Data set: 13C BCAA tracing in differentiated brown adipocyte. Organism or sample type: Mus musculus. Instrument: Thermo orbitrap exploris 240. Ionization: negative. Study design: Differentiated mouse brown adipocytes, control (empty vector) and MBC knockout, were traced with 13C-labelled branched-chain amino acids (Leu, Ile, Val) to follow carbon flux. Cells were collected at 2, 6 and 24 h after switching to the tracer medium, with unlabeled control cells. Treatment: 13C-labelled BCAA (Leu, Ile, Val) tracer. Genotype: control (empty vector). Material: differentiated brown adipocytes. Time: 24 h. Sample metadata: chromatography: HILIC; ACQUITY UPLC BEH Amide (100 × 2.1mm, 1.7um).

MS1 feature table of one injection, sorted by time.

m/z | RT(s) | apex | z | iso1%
277.1398 | 227 | 1.4e5 | - | -
163.0401 | 227 | 1.0e5 | - | -
340.1349 | 227 | 8.5e4 | - | -
180.0279 | 227 | 8.1e4 | - | -
241.0064 | 227 | 7.6e4 | - | -
162.9399 | 227 | 7.5e4 | - | -
103.0401 | 228 | 7.3e5 | 1 | 10
182.0540 | 228 | 6.6e5 | 1 | 5
105.0468 | 228 | 3.8e5 | - | -
106.0502 | 228 | 2.9e5 | - | -
554.3471 | 228 | 2.9e5 | 1 | 39
107.0535 | 228 | 2.1e5 | - | -
163.0513 | 228 | 1.6e5 | - | -
117.0104 | 228 | 8.8e4 | - | -
164.0578 | 229 | 1.6e5 | - | -
261.1098 | 229 | 9.2e4 | - | -
359.0776 | 229 | 9.0e4 | - | -
305.0967 | 230 | 8.0e4 | - | -
274.0701 | 231 | 3.0e5 | - | -
552.3311 | 231 | 1.9e5 | 1 | 44
462.2991 | 231 | 1.7e5 | - | -
346.0460 | 231 | 1.1e5 | 1 | 21
276.0672 | 231 | 9.8e4 | - | -
124.9841 | 231 | 7.6e4 | - | -
155.0018 | 231 | 5.7e5 | - | -
178.0510 | 231 | 4.5e5 | - | -
301.0891 | 231 | 2.7e5 | 1 | 8
478.2941 | 231 | 1.4e5 | - | -
283.0509 | 231 | 8.8e4 | - | -
436.2833 | 232 | 8.7e5 | 1 | 23
182.9887 | 232 | 1.0e5 | - | -
582.3788 | 233 | 1.2e5 | - | -
474.0760 | 233 | 1.0e5 | 1 | 35
129.0194 | 233 | 9.2e4 | - | -
103.0311 | 233 | 7.9e4 | - | -
193.1097 | 234 | 8.4e5 | - | -
580.3626 | 234 | 2.5e5 | 1 | 31
188.0929 | 234 | 1.4e5 | - | -
178.1181 | 234 | 9.4e4 | - | -
139.9846 | 235 | 4.5e5 | - | -
224.9622 | 235 | 3.6e5 | - | -
422.2676 | 235 | 8.8e4 | - | -
352.1299 | 235 | 8.3e4 | 1 | 29
450.2627 | 236 | 2.5e5 | 1 | 30
412.1571 | 236 | 8.0e4 | - | -
176.0387 | 236 | 8.1e5 | - | -
557.3214 | 236 | 2.0e5 | - | -
530.3025 | 236 | 1.8e5 | - | -
558.3603 | 236 | 8.4e4 | - | -
500.2785 | 237 | 1.0e5 | - | -
552.3311 | 238 | 6.4e5 | 1 | 32
540.3311 | 238 | 1.9e5 | 1 | 29
543.3411 | 238 | 1.8e5 | 1 | 57
480.3099 | 238 | 1.3e5 | - | -
528.2866 | 238 | 1.3e5 | 1 | 34
342.1303 | 238 | 1.2e5 | 1 | 14
555.3055 | 238 | 1.2e5 | - | -
300.0397 | 238 | 9.2e4 | - | -
190.0544 | 239 | 8.1e5 | 1 | 12
478.2941 | 239 | 4.7e5 | 1 | 32
115.0401 | 239 | 1.8e5 | - | -
103.0311 | 239 | 1.4e5 | - | -
72.0172 | 239 | 8.4e4 | - | -
116.0071 | 240 | 1.2e6 | 1 | 5
466.2941 | 240 | 9.7e4 | - | -
117.0558 | 241 | 4.2e5 | - | -
177.9993 | 241 | 1.6e5 | - | -
120.0658 | 241 | 1.6e5 | - | -
121.0692 | 241 | 1.2e5 | - | -
76.0396 | 241 | 1.0e5 | - | -
464.2785 | 241 | 1.0e5 | - | -
452.2783 | 241 | 5.9e5 | 1 | 32
117.0104 | 241 | 5.4e5 | 1 | 13
143.0350 | 241 | 7.8e4 | - | -
450.2627 | 243 | 8.1e5 | 1 | 25
133.0507 | 243 | 5.0e5 | 1 | 8
485.0920 | 243 | 2.5e5 | 1 | 31
103.0311 | 243 | 1.5e5 | - | -
235.1817 | 243 | 1.3e5 | 1 | 18
191.0497 | 243 | 8.4e4 | - | -
217.0031 | 244 | 5.1e5 | - | -
102.0278 | 244 | 2.0e5 | - | -
224.0678 | 244 | 1.8e5 | 1 | 17
223.0824 | 246 | 1.4e5 | - | -
298.0701 | 246 | 2.3e5 | - | -
325.0892 | 247 | 5.7e5 | 1 | 14
181.0004 | 247 | 2.5e5 | - | -
164.0920 | 247 | 1.2e5 | - | -
151.0262 | 249 | 2.3e5 | - | -
448.3068 | 249 | 8.2e4 | - | -
252.0879 | 250 | 1.4e5 | - | -
167.8367 | 250 | 1.1e5 | - | -
286.1047 | 250 | 1.1e5 | - | -
262.0602 | 250 | 8.7e4 | - | -
80.9652 | 251 | 9.5e5 | - | -
244.9408 | 251 | 3.4e5 | - | -
165.9428 | 251 | 3.0e5 | - | -
195.9534 | 251 | 2.7e5 | - | -
226.0834 | 251 | 2.2e5 | 1 | 12
258.0555 | 251 | 1.6e5 | 1 | 19
222.9588 | 251 | 1.3e5 | - | -
286.0505 | 251 | 1.1e5 | 1 | 16
321.0513 | 251 | 1.1e5 | 1 | 20
168.9343 | 251 | 1.1e5 | - | -
138.9239 | 251 | 7.8e4 | - | -
202.0823 | 251 | 2.9e5 | - | -
144.0303 | 251 | 1.3e5 | - | -
214.9301 | 251 | 1.1e5 | - | -
190.8594 | 251 | 7.9e4 | - | -
103.0311 | 252 | 1.2e5 | - | -
155.0018 | 253 | 5.7e5 | - | -
112.9880 | 254 | 6.1e5 | - | -
179.0381 | 254 | 9.6e4 | - | -
156.9909 | 255 | 1.7e5 | - | -
488.0917 | 255 | 1.2e5 | 1 | 33
172.9579 | 256 | 1.5e5 | - | -
285.1193 | 257 | 1.3e5 | - | -
261.0748 | 257 | 9.3e4 | - | -
225.0980 | 257 | 8.8e4 | - | -
122.0726 | 258 | 8.1e5 | - | -
267.0737 | 258 | 1.8e5 | 1 | 13
117.0558 | 258 | 1.8e5 | - | -
112.9880 | 259 | 5.6e5 | - | -
132.0294 | 259 | 1.8e5 | - | -
253.0329 | 259 | 1.7e5 | 1 | 10
163.0612 | 259 | 1.0e5 | - | -
116.9725 | 259 | 8.9e4 | - | -
201.0256 | 260 | 5.5e5 | - | -
192.9586 | 260 | 9.5e4 | - | -
325.1077 | 260 | 8.5e4 | - | -
203.0232 | 260 | 7.8e4 | - | -
217.0031 | 261 | 7.6e5 | 1 | 8
190.0371 | 261 | 6.2e5 | - | -
299.0065 | 261 | 8.5e4 | - | -
219.9776 | 261 | 8.6e4 | - | -
189.0575 | 264 | 6.7e5 | - | -
225.9267 | 264 | 1.7e5 | - | -
133.0314 | 264 | 7.7e4 | - | -
188.0613 | 265 | 2.1e5 | - | -
213.0212 | 265 | 1.8e5 | - | -
94.9251 | 265 | 1.3e5 | - | -
71.0139 | 266 | 8.0e5 | - | -
288.9863 | 266 | 4.8e5 | - | -
433.1439 | 266 | 3.5e5 | - | -
432.1478 | 266 | 2.6e5 | - | -
267.0723 | 266 | 1.6e5 | - | -
165.0193 | 266 | 9.9e4 | - | -
190.0522 | 267 | 6.9e5 | - | -
217.0120 | 267 | 5.5e5 | - | -
307.0352 | 267 | 5.5e5 | - | -
115.0207 | 267 | 5.4e5 | - | -
787.2844 | 267 | 4.6e5 | - | -
291.0575 | 267 | 3.9e5 | - | -
202.9774 | 267 | 3.3e5 | - | -
243.9682 | 267 | 3.1e5 | - | -
190.9487 | 267 | 3.1e5 | - | -
277.0243 | 267 | 2.7e5 | - | -
185.0125 | 267 | 2.2e5 | - | -
261.0468 | 267 | 2.2e5 | - | -
227.0593 | 267 | 1.1e5 | - | -
203.0867 | 267 | 8.1e5 | - | -
155.0099 | 267 | 3.3e5 | - | -
287.9899 | 267 | 1.3e5 | - | -
192.9983 | 267 | 1.3e5 | - | -
270.9755 | 267 | 1.0e5 | - | -
119.0350 | 268 | 6.4e5 | - | -
160.0616 | 268 | 2.1e5 | - | -
189.0577 | 269 | 7.4e5 | - | -
89.0313 | 269 | 6.6e5 | - | -
247.0137 | 269 | 2.5e5 | - | -
231.0362 | 269 | 1.8e5 | - | -
188.0503 | 269 | 1.5e5 | - | -
171.0275 | 270 | 5.3e5 | - | -
174.0020 | 270 | 2.1e5 | - | -
189.0341 | 270 | 2.0e5 | - | -
283.2644 | 270 | 1.9e5 | - | -
99.0281 | 270 | 7.9e4 | - | -
213.0516 | 270 | 7.5e4 | - | -
186.0478 | 271 | 1.7e5 | - | -
253.0330 | 271 | 1.2e5 | - | -
187.0458 | 272 | 8.2e5 | - | -
222.0121 | 272 | 2.4e5 | - | -
92.9280 | 272 | 1.8e5 | - | -
298.0700 | 272 | 8.8e4 | - | -
216.9902 | 273 | 1.7e5 | - | -
244.0262 | 273 | 1.0e5 | - | -
176.0023 | 273 | 9.0e4 | - | -
122.9758 | 274 | 1.8e5 | - | -
257.0339 | 274 | 1.4e5 | - | -
266.0895 | 274 | 9.8e4 | - | -
214.0156 | 274 | 8.5e4 | - | -
117.0558 | 274 | 9.2e4 | - | -
116.0071 | 275 | 1.0e6 | - | -
155.0018 | 275 | 5.0e5 | - | -
284.0625 | 275 | 2.6e5 | 1 | 10
257.0436 | 276 | 2.0e5 | - | -
160.0616 | 276 | 1.7e5 | - | -
177.9994 | 276 | 1.6e5 | - | -
98.0248 | 277 | 6.6e5 | - | -
117.0104 | 277 | 4.8e5 | - | -
113.9914 | 277 | 8.7e4 | - | -
170.8333 | 277 | 7.6e4 | - | -
167.0487 | 278 | 5.4e5 | - | -
204.0746 | 278 | 4.0e5 | - | -
201.0578 | 278 | 2.4e5 | - | -
203.0743 | 278 | 2.1e5 | - | -
237.0963 | 278 | 1.2e5 | - | -
281.0602 | 278 | 7.9e4 | - | -
73.0295 | 279 | 6.2e5 | - | -
109.0578 | 279 | 2.0e5 | - | -
104.0435 | 279 | 1.9e5 | - | -
219.0672 | 279 | 1.5e5 | - | -
265.0428 | 279 | 1.3e5 | - | -
296.0737 | 279 | 1.2e5 | - | -
124.9841 | 279 | 1.1e5 | - | -
273.0665 | 279 | 1.0e5 | - | -
164.0388 | 279 | 9.4e4 | - | -
251.0746 | 279 | 7.7e4 | - | -
101.0244 | 279 | 1.1e6 | 1 | 11
111.0200 | 279 | 4.5e5 | - | -
197.0430 | 279 | 3.4e5 | - | -
164.0214 | 279 | 1.2e5 | - | -
526.1656 | 280 | 5.0e5 | 1 | 27
597.3052 | 282 | 2.9e5 | 1 | 31
127.0013 | 282 | 7.5e4 | - | -
242.0784 | 283 | 2.1e5 | 1 | 13
221.0124 | 284 | 7.8e5 | - | -
98.0248 | 284 | 4.8e5 | - | -
114.0197 | 284 | 2.1e5 | 1 | 15
92.9280 | 284 | 1.5e5 | - | -
94.9251 | 284 | 1.0e5 | - | -
163.8403 | 284 | 8.4e4 | - | -
117.0104 | 284 | 4.6e5 | 1 | 13
306.0582 | 285 | 3.6e5 | 1 | 13
571.2901 | 285 | 1.5e5 | 1 | 37
328.0402 | 285 | 1.4e5 | - | -
111.0201 | 286 | 4.8e5 | - | -
569.2737 | 286 | 1.4e5 | 1 | 40
219.9776 | 287 | 1.4e5 | - | -
190.0722 | 288 | 5.7e5 | 1 | 7
299.0065 | 288 | 1.6e5 | - | -
283.0288 | 288 | 1.2e5 | 1 | 16
192.9586 | 288 | 9.3e4 | - | -
318.1045 | 288 | 7.7e4 | - | -
185.0126 | 289 | 3.7e5 | - | -
88.0040 | 289 | 1.4e5 | - | -
116.9286 | 289 | 8.2e4 | - | -
321.0917 | 290 | 1.9e5 | - | -
194.9060 | 290 | 1.5e5 | - | -
368.0515 | 290 | 1.1e5 | - | -
143.9915 | 290 | 1.0e5 | - | -
305.0564 | 291 | 2.4e5 | - | -
183.0160 | 291 | 1.4e5 | - | -
99.0064 | 291 | 1.0e5 | - | -
221.0124 | 292 | 5.0e5 | 1 | 8
119.9470 | 292 | 3.6e5 | - | -
189.0577 | 292 | 2.5e5 | - | -
92.9280 | 292 | 2.4e5 | - | -
94.9251 | 292 | 1.4e5 | - | -
341.0324 | 292 | 1.0e5 | - | -
330.9192 | 292 | 8.2e4 | - | -
197.0430 | 294 | 5.8e5 | - | -
116.9725 | 294 | 9.5e4 | - | -
130.0510 | 295 | 7.8e5 | - | -
341.0835 | 296 | 1.4e5 | - | -
179.0382 | 296 | 1.2e5 | - | -
249.0493 | 296 | 1.0e5 | - | -
147.0452 | 297 | 6.3e5 | 1 | 9
322.0612 | 297 | 1.8e5 | 1 | 15
306.0836 | 297 | 1.6e5 | 1 | 17
124.9841 | 297 | 1.3e5 | - | -
204.0641 | 297 | 1.2e5 | - | -
116.0354 | 297 | 1.1e5 | - | -
117.0194 | 297 | 1.1e5 | - | -
276.0661 | 297 | 9.8e4 | - | -
526.1657 | 297 | 9.3e4 | - | -
262.0488 | 297 | 8.8e4 | - | -
261.0552 | 298 | 8.6e5 | 1 | 15
87.0200 | 298 | 5.5e5 | - | -
246.0749 | 298 | 4.7e5 | - | -
273.0665 | 298 | 2.2e5 | 1 | 15
150.0157 | 298 | 1.9e5 | - | -
222.0304 | 298 | 1.5e5 | - | -
224.0678 | 298 | 1.4e5 | - | -
324.0510 | 298 | 1.4e5 | 1 | 17
256.0940 | 298 | 1.3e5 | - | -
351.1321 | 298 | 1.2e5 | - | -
187.0487 | 298 | 1.0e5 | - | -
132.8679 | 298 | 8.5e4 | - | -
319.0899 | 298 | 8.4e4 | - | -
344.1347 | 298 | 8.3e4 | - | -
260.0594 | 298 | 8.0e4 | - | -
170.1094 | 298 | 8.0e4 | - | -
163.0717 | 298 | 1.1e6 | 1 | 9
171.1157 | 298 | 1.1e6 | 1 | 4
155.0018 | 298 | 6.3e5 | - | -
204.0860 | 298 | 5.6e5 | - | -
330.1159 | 298 | 4.9e5 | - | -
123.9021 | 298 | 4.0e5 | - | -
160.0616 | 298 | 3.8e5 | - | -
261.0414 | 298 | 2.3e5 | - | -
303.0967 | 298 | 2.2e5 | - | -
114.9364 | 298 | 2.0e5 | - | -
294.0404 | 298 | 1.7e5 | - | -
336.0622 | 298 | 1.6e5 | - | -
125.9004 | 298 | 1.4e5 | - | -
390.1433 | 298 | 1.4e5 | - | -
288.0606 | 298 | 1.3e5 | - | -
309.0434 | 298 | 1.3e5 | 1 | 20
116.9345 | 298 | 1.2e5 | - | -
325.0892 | 298 | 1.2e5 | - | -
202.0886 | 298 | 1.1e5 | - | -
162.0683 | 298 | 1.1e5 | - | -
213.0517 | 298 | 1.1e5 | - | -
254.1252 | 298 | 9.7e4 | - | -
429.1544 | 298 | 9.4e4 | - | -
321.0512 | 298 | 9.2e4 | - | -
286.0506 | 298 | 7.5e4 | - | -
154.0891 | 298 | 7.5e4 | - | -
256.0595 | 299 | 1.0e6 | 1 | 10
130.0510 | 299 | 9.7e5 | 1 | 12
119.9470 | 299 | 3.4e5 | - | -
92.9280 | 299 | 2.3e5 | - | -
134.8947 | 299 | 2.1e5 | - | -
96.9698 | 299 | 2.1e5 | - | -
183.0160 | 299 | 2.0e5 | - | -
88.0404 | 299 | 2.0e5 | - | -
208.9346 | 299 | 1.1e5 | - | -
297.0319 | 299 | 9.3e4 | - | -
257.0436 | 299 | 8.7e4 | - | -
125.8991 | 299 | 8.5e4 | - | -
98.9669 | 299 | 8.0e4 | - | -
170.0239 | 300 | 1.9e5 | - | -
136.1073 | 300 | 1.3e5 | - | -
201.0257 | 302 | 8.5e5 | - | -
156.9909 | 302 | 2.2e5 | - | -
201.0882 | 302 | 1.5e5 | - | -
101.0244 | 303 | 5.7e5 | - | -
356.1114 | 303 | 1.5e5 | - | -
242.0519 | 303 | 1.0e6 | 1 | 6
75.0088 | 303 | 6.1e5 | - | -
285.0941 | 303 | 5.3e5 | 1 | 11
383.1305 | 303 | 4.2e5 | 1 | 13
135.1042 | 303 | 4.0e5 | - | -
282.0846 | 303 | 2.1e5 | - | -
258.0751 | 303 | 1.8e5 | 1 | 11
294.0971 | 303 | 1.7e5 | - | -
135.0506 | 303 | 1.2e5 | - | -
212.0905 | 303 | 1.2e5 | - | -
278.1193 | 303 | 1.1e5 | - | -
288.0768 | 303 | 9.4e4 | - | -
86.0247 | 303 | 8.8e4 | - | -
170.8333 | 303 | 8.5e4 | - | -
272.0992 | 303 | 7.7e4 | - | -
279.0836 | 304 | 4.7e5 | - | -
179.0561 | 304 | 3.5e5 | - | -
146.0282 | 304 | 1.6e5 | - | -
144.0303 | 304 | 1.2e5 | - | -
222.0983 | 304 | 9.8e4 | - | -
252.0646 | 304 | 7.8e4 | - | -
146.0459 | 305 | 1.0e6 | 1 | 8
180.0336 | 305 | 1.1e5 | - | -
161.0092 | 305 | 1.1e5 | - | -
330.1157 | 307 | 8.9e5 | 1 | 9
119.0350 | 307 | 5.4e5 | - | -
303.0966 | 307 | 5.1e5 | - | -
305.0938 | 307 | 1.7e5 | - | -
117.0104 | 307 | 1.3e5 | - | -
192.9586 | 307 | 1.2e5 | - | -
218.0978 | 308 | 1.1e6 | - | -
202.0739 | 308 | 9.5e5 | - | -
365.1561 | 308 | 3.9e5 | - | -
398.1665 | 308 | 3.8e5 | - | -
379.1720 | 308 | 3.0e5 | - | -
435.1984 | 308 | 2.3e5 | 1 | 33
152.9959 | 308 | 2.2e5 | - | -
218.1143 | 308 | 1.9e5 | - | -
372.1062 | 308 | 1.6e5 | - | -
406.1521 | 308 | 1.4e5 | - | -
256.2364 | 308 | 8.0e4 | - | -
202.0848 | 309 | 1.1e6 | - | -
444.2036 | 309 | 5.8e5 | - | -
318.0289 | 309 | 4.9e5 | - | -
218.0943 | 309 | 4.2e5 | - | -
202.0709 | 309 | 4.0e5 | - | -
219.1009 | 309 | 3.9e5 | - | -
146.0823 | 309 | 3.2e5 | - | -
475.1700 | 309 | 3.0e5 | 1 | 17
202.0676 | 309 | 2.6e5 | - | -
321.0810 | 309 | 2.5e5 | - | -
544.1738 | 309 | 2.3e5 | - | -
694.2710 | 309 | 2.3e5 | - | -
319.0551 | 309 | 2.2e5 | - | -
678.2930 | 309 | 2.0e5 | - | -
535.1823 | 309 | 2.0e5 | - | -
437.1884 | 309 | 2.0e5 | - | -
700.2900 | 309 | 1.9e5 | - | -
301.1101 | 309 | 1.8e5 | - | -
385.0725 | 309 | 1.7e5 | - | -
517.1545 | 309 | 1.6e5 | - | -
